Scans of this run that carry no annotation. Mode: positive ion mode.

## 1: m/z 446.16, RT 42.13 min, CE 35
peak_mz    Relative
257.01     6
273.10     79
299.16     16
317.07     100
327.17     6
353.09     8
371.17     4
402.18     52
428.26     7

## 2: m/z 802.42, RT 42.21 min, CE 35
peak_mz    Relative
288.12     13
304.16     8
306.10     100
622.33     6
640.34     32
784.41     47

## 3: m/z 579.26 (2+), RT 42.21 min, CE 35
peak_mz    Relative
373.21     25
417.09     65
457.18     15
513.12     18
543.09     17
547.82     38
556.64     60
561.12     100
561.83     22
977.45     23

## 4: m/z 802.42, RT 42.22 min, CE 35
peak_mz    Relative
288.12     10
304.15     6
306.13     100
307.16     14
640.34     18
641.43     10
784.41     32
785.45     18

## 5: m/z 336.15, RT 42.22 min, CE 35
peak_mz    Relative
165.99     10
170.97     9
183.03     4
215.00     39
304.03     100
318.13     30

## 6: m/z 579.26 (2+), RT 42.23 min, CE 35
peak_mz    Relative
373.21     29
417.20     75
457.20     21
548.06     50
556.71     80
557.43     21
561.17     100
562.00     51
570.68     54
977.47     27

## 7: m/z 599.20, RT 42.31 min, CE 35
peak_mz    Relative
461.12     16
479.12     9
485.20     5
515.04     5
527.15     13
545.08     10
563.11     100
581.02     81

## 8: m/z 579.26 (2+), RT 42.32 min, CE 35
peak_mz    Relative
373.24     15
417.14     47
513.10     15
543.16     18
547.76     24
556.62     44
561.13     100
561.89     19
570.64     19
977.40     17

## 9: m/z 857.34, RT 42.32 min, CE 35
peak_mz    Relative
572.29     58
573.26     100
574.32     25
644.77     17
677.19     26
695.09     28
819.35     17
821.52     21
825.29     25
839.20     62

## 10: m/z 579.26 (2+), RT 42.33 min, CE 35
peak_mz    Relative
373.16     19
417.11     61
457.19     16
548.30     18
556.64     58
557.31     22
561.15     100
562.04     42
570.68     36
977.37     27

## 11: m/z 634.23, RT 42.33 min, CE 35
peak_mz    Relative
343.17     31
428.20     5
472.11     100
505.15     7
616.11     8

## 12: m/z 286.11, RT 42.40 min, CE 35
peak_mz    Relative
110.91     33
164.23     40
165.06     100
180.99     39
182.09     39
196.99     46
200.04     30
227.07     69
240.09     36
268.03     91

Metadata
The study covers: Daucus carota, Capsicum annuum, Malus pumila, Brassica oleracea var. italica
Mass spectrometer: LTQ-FT (Thermo Fisher Scientific)
Sample: tissue: fruit; isolate: KDRI2022_SE62_KP009; organism: Capsicum annuum
Title: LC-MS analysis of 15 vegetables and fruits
